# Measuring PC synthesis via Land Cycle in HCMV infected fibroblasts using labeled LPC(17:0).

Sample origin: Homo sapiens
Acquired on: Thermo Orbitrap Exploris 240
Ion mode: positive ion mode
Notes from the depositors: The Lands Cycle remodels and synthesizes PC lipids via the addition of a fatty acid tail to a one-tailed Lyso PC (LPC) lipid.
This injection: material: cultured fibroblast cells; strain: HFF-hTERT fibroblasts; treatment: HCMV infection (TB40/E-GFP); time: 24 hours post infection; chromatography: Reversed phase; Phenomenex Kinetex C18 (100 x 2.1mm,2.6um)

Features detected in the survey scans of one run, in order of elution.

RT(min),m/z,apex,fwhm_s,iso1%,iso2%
11.87,1035.8338,7.0e4,6,-,-
11.88,1318.1425,1.8e5,4,94,57
11.88,733.6685,1.5e5,4,24,-
11.88,1313.1865,1.2e5,4,103,-
11.88,696.6647,1.0e5,3,71,-
11.88,948.8355,6.7e4,4,-,-
11.89,712.5509,7.7e4,5,-,-
11.89,713.5467,6.8e4,4,-,-
11.92,760.6966,3.6e5,5,63,19
11.92,732.6652,2.5e5,5,-,-
11.92,746.6810,8.7e4,4,-,-
11.93,711.5475,1.2e5,6,-,-
11.93,992.8644,1.1e5,6,-,-
11.93,859.7600,8.7e4,10,-,-
11.93,704.5158,7.6e4,16,-,-
11.93,750.5589,7.3e4,15,-,-
11.94,922.7857,8.6e5,6,69,-
11.94,927.7413,2.2e5,6,52,-
11.94,221.1172,7.5e4,18,-,-
11.95,1006.8795,5.0e5,6,76,-
11.95,820.7404,6.7e4,5,-,-
11.96,869.6995,2.1e5,8,66,26
11.96,858.7564,1.2e5,10,-,-
11.96,993.8669,9.4e4,6,-,-
11.96,405.2102,7.1e4,39,-,-
11.97,815.7100,7.5e5,4,60,25
11.97,815.7857,2.1e5,5,58,-
11.98,880.8328,8.8e5,4,60,19
11.98,853.8013,8.3e5,8,49,14
11.98,890.8171,8.3e5,7,64,-
11.98,937.8951,5.6e5,6,58,19
11.98,852.8028,5.0e5,4,-,-
11.98,776.7230,4.6e5,9,64,14
11.98,786.7120,4.3e5,4,57,-
11.98,758.6810,3.4e5,4,50,-
11.98,866.8161,2.4e5,4,47,-
11.98,899.8784,2.1e5,4,58,-
11.98,737.5637,2.1e5,4,35,-
11.98,743.6446,2.0e5,3,63,-
11.98,831.6842,1.1e5,4,58,-
11.98,772.6965,9.8e4,4,-,-
11.98,924.8824,7.2e4,11,-,-
11.98,895.7555,7.0e4,8,-,-
11.99,886.7856,4.3e5,18,69,-
11.99,697.5898,3.7e5,4,54,-
11.99,692.6340,3.4e5,4,70,26
11.99,572.4883,9.9e4,10,-,-
12.00,736.6966,5.8e5,5,59,-
12.00,762.7120,2.1e5,4,49,-
12.00,891.7413,1.4e5,6,54,-
12.00,678.6186,1.4e5,4,-,-
12.00,683.5738,1.1e5,4,-,-
12.00,748.6963,8.2e4,4,55,-
12.00,921.7156,7.2e4,15,-,-
12.00,366.3731,6.8e4,24,-,-
12.00,680.6338,6.7e4,4,-,-
12.01,708.6655,3.8e5,5,56,-
12.01,687.5474,2.3e5,5,64,-
12.01,1320.1582,2.2e5,4,98,48
12.01,1032.8956,1.7e5,8,94,-
12.01,1315.2036,1.4e5,3,110,-
12.01,722.6806,1.3e5,6,72,-
12.01,739.5619,9.9e4,6,-,-
12.01,425.1741,8.2e4,31,-,-
12.02,1282.1423,7.8e4,3,80,-
12.03,948.8013,3.6e5,7,69,-
12.03,633.5579,2.8e5,4,43,-
12.03,712.6968,9.6e4,4,-,-
12.04,846.7564,1.6e5,9,57,-
12.04,953.7568,8.3e4,8,77,-
12.04,1491.3135,8.3e4,4,-,-
12.04,972.8015,6.9e4,18,-,-
12.05,907.8516,6.5e5,8,-,-
12.05,841.8009,6.2e5,7,58,20
12.05,879.8181,5.4e5,8,-,-
12.05,916.8326,4.8e5,8,57,-
12.05,878.8181,4.4e5,8,-,-
12.05,925.8945,4.3e5,8,51,26
12.05,895.7149,2.0e5,8,53,25
12.05,857.6992,1.7e5,7,55,-
12.05,558.4213,6.9e4,30,-,-
12.06,704.5154,7.3e4,6,-,-
12.07,924.8012,7.3e5,8,60,-
12.07,1008.8948,4.1e5,6,70,-
12.07,910.7855,2.7e5,4,53,-
12.07,994.8792,2.1e5,6,70,-
12.07,915.7417,1.0e5,3,-,-
12.07,947.7294,8.6e4,8,-,-
12.08,929.7564,2.1e5,8,68,-
12.08,306.2768,7.0e4,47,-,-
12.08,967.8516,6.9e4,8,-,-
12.08,909.7125,6.8e4,6,-,-
12.10,1646.4463,7.5e4,4,157,-
12.11,786.7116,7.4e4,4,-,-
12.13,716.6341,6.1e5,4,54,-
12.13,800.7278,5.3e5,4,47,20
12.13,721.5894,2.8e5,4,62,-
12.13,724.6963,1.5e5,4,55,-
12.13,675.5497,1.1e5,6,48,-
12.13,1297.1633,1.0e5,4,-,-
12.13,922.7339,9.7e4,8,-,-
12.13,908.7670,8.5e4,4,-,-
12.13,685.4778,7.0e4,13,-,-
12.14,738.7122,7.9e5,4,57,18
12.14,654.6183,6.6e5,5,50,16
12.14,952.9140,4.5e5,8,42,9
12.14,936.7318,8.5e4,7,-,-
12.14,696.6653,6.9e4,6,-,-
12.14,1296.1587,6.7e4,3,-,-
12.15,970.8794,7.8e5,8,77,-
12.15,942.8480,4.3e5,8,60,-
12.15,742.6497,4.1e5,4,62,19
12.15,869.7480,3.1e5,8,-,-
12.15,826.7433,2.8e5,5,59,-
12.15,936.8005,2.0e5,5,71,-
12.15,278.2454,1.0e5,11,-,-
12.15,973.7444,6.7e4,6,-,-
12.16,921.7313,1.7e5,8,-,-
12.16,747.6046,1.3e5,5,73,-
12.16,1020.8951,1.1e5,8,-,-
12.16,713.5634,9.6e4,8,-,-
12.17,913.8953,3.1e5,5,69,-
12.18,829.8004,4.4e5,5,60,24
12.18,974.8169,1.1e5,10,70,-
12.18,685.6160,6.9e4,24,-,-
12.19,866.8179,6.7e5,4,-,-
12.19,845.6998,2.2e5,4,70,-
12.19,881.8359,2.1e5,4,-,-
12.19,883.7146,2.0e5,8,67,-
12.19,897.7138,1.2e5,4,-,-
12.19,935.7290,1.0e5,7,-,-
12.19,834.7567,1.0e5,6,-,-
12.20,868.7446,9.7e5,8,-,-
12.20,951.9106,7.2e5,8,-,-
12.20,904.8334,5.2e5,8,85,-
12.20,912.8011,4.4e5,7,60,-
12.20,1021.8987,1.1e5,8,-,-
12.20,1035.9144,1.1e5,9,-,-
12.20,396.3320,7.6e4,25,-,-
12.20,899.8787,6.5e4,3,-,-
12.21,569.3667,1.0e5,6,-,-
12.22,996.8955,2.7e5,7,64,-
12.22,917.7561,1.0e5,6,-,-
12.24,393.2908,1.1e5,8,-,-
12.24,441.2978,7.8e4,13,-,-
12.25,939.9107,9.1e5,6,61,23
12.25,697.5893,6.5e5,9,54,23
12.25,860.7724,3.4e5,5,57,-
12.25,871.7150,3.3e5,7,56,26
12.25,930.8479,1.8e5,9,-,-
12.25,762.7124,1.8e5,9,73,-
12.25,685.5895,1.3e5,7,47,-
12.25,734.6811,1.2e5,11,-,-
12.25,735.6844,9.3e4,6,-,-
12.25,1530.3412,8.0e4,4,95,-
12.25,371.3155,7.7e4,13,-,-
12.25,1689.4956,6.9e4,4,-,-
12.26,893.7571,5.0e5,9,66,28
12.26,907.8510,3.9e5,5,-,-
12.26,1322.1740,2.2e5,3,81,-
12.26,923.7285,2.0e5,6,63,-
12.26,977.9265,1.9e5,8,72,-
12.26,764.7281,1.4e5,6,-,-
12.26,765.7317,1.3e5,4,-,-
12.26,1317.2190,1.2e5,3,121,-
12.26,1022.9090,7.6e4,11,-,-
12.26,913.6994,6.5e4,3,60,-
12.27,1480.3255,3.6e5,4,91,59
12.27,1008.8948,2.0e5,6,-,-
12.27,577.5190,1.8e5,10,-,-
12.27,680.6339,1.8e5,6,47,-
12.27,926.8983,1.2e5,7,-,-
12.27,732.5518,9.0e4,12,-,-
12.27,563.5032,7.4e4,6,-,-
12.28,1267.2028,7.1e5,3,107,51
12.28,924.8010,4.4e5,5,-,-
12.28,1351.2960,2.4e5,4,107,62
12.28,938.8166,1.9e5,11,90,-
12.28,897.8625,9.2e4,9,69,-
12.29,1272.1581,9.4e5,4,98,47
12.29,642.6181,9.1e5,5,51,15
12.29,1896.7397,2.0e5,3,164,98
12.29,684.6650,1.8e5,5,43,-
12.29,1250.1767,1.6e5,3,106,59
12.29,663.5471,1.0e5,5,66,-
12.29,788.7276,8.7e4,4,-,-
12.29,698.6807,7.1e4,3,-,-
12.30,718.6496,8.4e5,5,52,14
12.30,712.6968,2.3e5,5,61,-
12.31,802.7436,3.8e5,5,65,-
12.31,723.6052,3.0e5,5,52,-
12.31,299.0617,8.6e4,16,-,-
12.32,1298.1736,4.3e5,4,125,51
12.32,1723.4651,1.5e5,4,57,58
12.32,489.4152,7.9e4,26,-,-
12.33,897.7307,2.6e5,8,59,-
12.33,1506.3402,1.8e5,4,145,75
12.35,965.9261,8.9e5,8,63,21
12.35,1293.2186,3.9e5,4,100,55
12.35,886.7877,2.4e5,8,71,-
12.35,578.5221,7.7e4,11,-,-
12.35,531.4613,7.2e4,62,-,-
12.35,516.3319,6.8e4,14,-,-
12.36,1532.3559,5.4e5,5,102,51
12.36,950.8168,5.1e5,6,48,-
12.36,1403.3281,3.4e5,6,106,-
12.36,689.5636,3.3e5,6,46,-
12.36,1303.2098,2.3e5,4,41,-
12.36,1722.4662,2.2e5,4,-,-
12.36,696.6482,2.1e5,6,-,-
12.36,1969.8323,1.8e5,4,188,-
12.36,949.7444,1.7e5,8,57,-
12.36,1034.9102,1.7e5,8,-,-
12.36,243.2107,1.5e5,5,-,-
12.36,1328.2039,1.4e5,4,-,-
12.36,1058.9106,1.1e5,4,-,-
12.36,977.8359,1.1e5,13,-,-
12.36,1063.8665,1.0e5,6,90,-
12.36,257.2263,1.0e5,4,-,-
12.36,939.7145,9.0e4,6,-,-
12.36,603.5344,8.9e4,12,53,-
12.37,731.5472,8.9e4,5,-,-
12.38,741.5768,3.0e5,5,56,-
12.38,682.6492,2.0e5,5,-,-
12.38,1019.9509,1.9e5,4,88,-
12.38,820.7751,1.1e5,6,-,-
12.38,735.5595,1.0e5,5,-,-
12.38,803.5480,9.9e4,4,-,-
12.38,560.4792,9.7e4,30,-,-
12.38,429.0887,9.6e4,6,-,-
12.38,287.2731,9.3e4,4,-,-
12.38,259.2419,6.9e4,6,-,-
12.39,711.6843,5.2e5,5,-,-
12.39,1327.2003,3.6e5,5,-,-
12.39,1974.7838,3.5e5,4,149,-
12.39,1302.2079,2.1e5,4,-,-
12.39,990.9271,8.8e4,9,-,-
12.39,492.4266,8.1e4,14,-,-
12.39,420.3190,7.5e4,24,-,-
12.40,927.9108,4.9e5,6,72,22
12.40,1494.3408,4.8e5,4,102,57
12.40,724.6969,3.3e5,5,73,-
12.40,895.8508,2.6e5,4,-,-
12.40,1489.3846,2.3e5,4,-,-
12.40,859.7145,2.0e5,4,65,-
12.40,565.5191,2.0e5,5,39,-
12.40,551.5033,1.8e5,5,-,-
12.40,913.8942,1.5e5,4,85,-
12.40,1405.3349,1.3e5,4,64,-
12.40,758.5670,1.3e5,5,46,-
12.40,1491.3936,1.2e5,3,-,-
12.40,1340.1655,1.2e5,4,108,-
12.40,762.2185,1.1e5,10,-,-
12.40,955.7740,9.8e4,7,-,-
12.40,1035.9139,9.7e4,6,-,-
12.40,750.7120,8.9e4,13,-,-
12.40,663.6099,7.4e4,8,-,-
12.40,410.3477,7.4e4,19,-,-
12.41,926.8168,9.4e5,9,65,-
12.41,880.8336,9.3e5,3,-,-
12.41,706.6495,3.5e5,4,45,-
12.41,1011.9136,3.2e5,6,-,-
12.41,279.1590,1.8e5,48,-,-
12.41,464.2642,1.8e5,25,-,-
12.41,911.7283,1.4e5,4,50,-
12.41,1558.3726,1.2e5,3,134,-
12.41,791.7468,1.2e5,2,-,-
12.41,969.8668,1.0e5,8,-,-
12.41,779.6325,7.3e4,6,-,-
12.41,1060.9226,7.3e4,7,-,-
12.41,210.1206,6.9e4,69,-,-
12.42,790.7433,1.3e5,4,-,-
12.42,1312.1899,1.2e5,3,104,-
12.42,932.7761,1.2e5,10,-,-
12.42,976.8322,1.2e5,13,-,-
12.42,920.7770,8.9e4,5,-,-
12.42,558.4210,7.6e4,29,-,-
12.42,447.3468,7.6e4,25,-,-
12.43,1308.2366,8.7e4,3,-,-
12.44,835.2387,9.0e4,13,-,-
12.45,744.6654,3.4e5,6,72,16
12.46,874.7869,9.3e5,7,60,-
12.46,944.8634,5.4e5,8,73,-
12.46,914.8167,4.9e5,17,61,-
12.46,1010.9104,4.2e5,8,-,-
12.46,923.7463,2.4e5,5,57,26
12.46,911.8788,2.3e5,6,56,-
12.46,828.7589,2.1e5,4,56,-
12.46,931.7716,2.0e5,7,-,-
12.46,749.6207,1.6e5,4,36,-
12.46,991.9413,1.2e5,9,90,-
12.46,808.7750,1.1e5,8,-,-
12.46,517.4464,1.0e5,10,-,-
12.46,890.7620,1.0e5,3,-,-
12.46,892.8681,9.5e4,6,57,-
12.46,1520.3582,8.9e4,4,94,-
12.46,718.6496,8.5e4,4,-,-
12.46,927.7151,7.4e4,4,83,-
12.46,813.7296,6.8e4,6,-,-
12.47,885.7309,4.0e5,6,57,33
12.47,1547.3749,1.6e5,7,45,-
12.47,954.7337,9.6e4,4,-,-
12.47,919.7725,9.6e4,13,-,-
12.47,975.7599,9.1e4,8,65,-
12.47,1716.5229,7.3e4,4,94,-
12.48,937.7433,1.9e5,6,76,38
12.48,1546.3745,1.0e5,5,-,-
12.49,957.7875,9.2e4,8,69,-
12.50,952.8325,4.2e5,7,69,32
12.50,764.7284,2.8e5,6,77,-
12.50,419.3157,2.7e5,575,-,-
12.50,736.6969,1.8e5,5,55,-
12.50,1712.5710,1.0e5,4,-,-
12.50,809.7787,6.8e4,5,-,-
12.50,740.6767,6.7e4,11,-,-
12.51,715.5793,1.1e5,5,-,-
12.51,383.3673,9.3e4,10,-,-
12.51,497.3818,7.5e4,11,-,-
12.51,212.2009,6.8e4,5,-,-
12.52,1338.2058,1.5e5,3,75,46
12.52,1024.9249,1.2e5,7,72,-
12.53,740.7281,5.8e5,5,70,15
12.53,656.6339,3.6e5,5,36,-
12.53,998.9102,2.8e5,14,-,-
12.53,940.8324,2.3e5,13,69,-
12.53,1036.9257,1.8e5,7,104,-
12.53,288.9219,1.5e5,217,-,-
12.53,586.4520,1.3e5,4,-,-
12.53,1300.1880,1.2e5,3,-,-
12.53,1508.3561,1.0e5,7,141,-
12.53,918.8838,1.0e5,8,-,-
12.53,1317.1154,1.0e5,19,-,-
12.53,726.7128,9.8e4,4,-,-
12.54,1534.3733,8.3e4,3,90,-
12.54,906.2589,6.7e4,14,86,-
12.56,896.8526,8.7e5,9,31,-
12.56,979.9420,7.1e5,6,79,35
12.56,932.8636,6.0e5,6,63,-
12.56,1795.4825,1.2e5,3,152,-
12.56,1052.8654,8.9e4,11,-,-
12.57,999.9137,1.7e5,16,-,-
12.57,796.7747,1.5e5,4,41,-
12.57,979.8513,9.1e4,11,-,-
12.57,919.8880,8.1e4,10,-,-
12.57,963.7601,7.8e4,6,69,-
12.58,770.6806,2.4e5,6,67,-
12.58,834.7908,1.9e5,8,56,-
12.58,911.7463,1.8e5,5,64,37
12.58,880.8681,1.6e5,4,50,-
12.58,1497.3614,1.1e5,3,-,-
12.58,355.0700,9.2e4,23,-,-
12.58,775.6364,9.0e4,4,-,-
12.58,839.7478,8.5e4,9,-,-
12.58,704.5153,7.1e4,8,-,-
12.58,855.7780,6.9e4,6,-,-
12.58,901.7247,6.6e4,11,-,-
12.59,1234.9491,9.9e4,4,-,-
12.60,925.7443,3.8e5,5,57,-
12.60,915.7156,1.1e5,3,49,-
12.60,221.1172,8.5e4,38,-,-
12.60,1725.5849,6.6e4,4,-,-
12.61,873.7307,5.9e5,6,68,25
12.61,682.6496,4.2e5,4,43,-
12.61,862.7876,4.0e5,6,53,-
12.61,565.5189,4.0e5,6,39,-
12.61,927.9109,3.7e5,4,64,18
12.61,1687.5692,3.6e5,3,119,78
12.61,1692.5215,3.5e5,3,119,64
12.61,579.5345,2.5e5,6,-,-
12.61,899.8798,1.8e5,4,61,-
12.61,1523.3782,1.6e5,3,-,-
12.61,942.7339,1.4e5,5,54,-
12.61,978.8485,1.3e5,16,-,-
12.61,277.1798,9.3e4,13,-,-
12.61,898.8592,8.8e4,8,-,-
12.61,783.7270,8.4e4,21,-,-
12.61,1318.1188,7.6e4,18,-,-
12.62,687.6050,3.8e5,9,50,-
12.62,993.7321,1.0e5,5,73,-
12.62,425.1742,9.3e4,13,-,-
12.62,454.3738,7.6e4,25,-,-
12.63,766.7437,2.8e5,9,61,20
12.63,933.7875,1.7e5,14,83,30
12.63,1233.9450,9.9e4,5,-,-
12.63,1248.0341,9.7e4,3,-,-
12.63,1522.3740,9.7e4,3,-,-
12.63,968.7704,9.1e4,9,-,-
12.63,663.6066,8.8e4,4,-,-
12.64,1012.9259,4.9e5,15,73,-
12.64,1001.9296,3.7e5,9,-,-
12.64,921.7884,1.6e5,10,-,-
12.64,240.2686,1.2e5,4,-,-
12.64,366.3730,1.0e5,14,-,-
12.64,537.1658,8.7e4,19,-,-
12.64,860.8062,7.1e4,9,-,-
12.65,804.7591,8.2e5,4,65,18
12.65,725.6206,6.8e5,4,55,15
12.65,790.7432,1.6e5,4,62,-
12.65,827.7466,1.3e5,7,59,-
12.65,762.7124,1.3e5,4,-,-
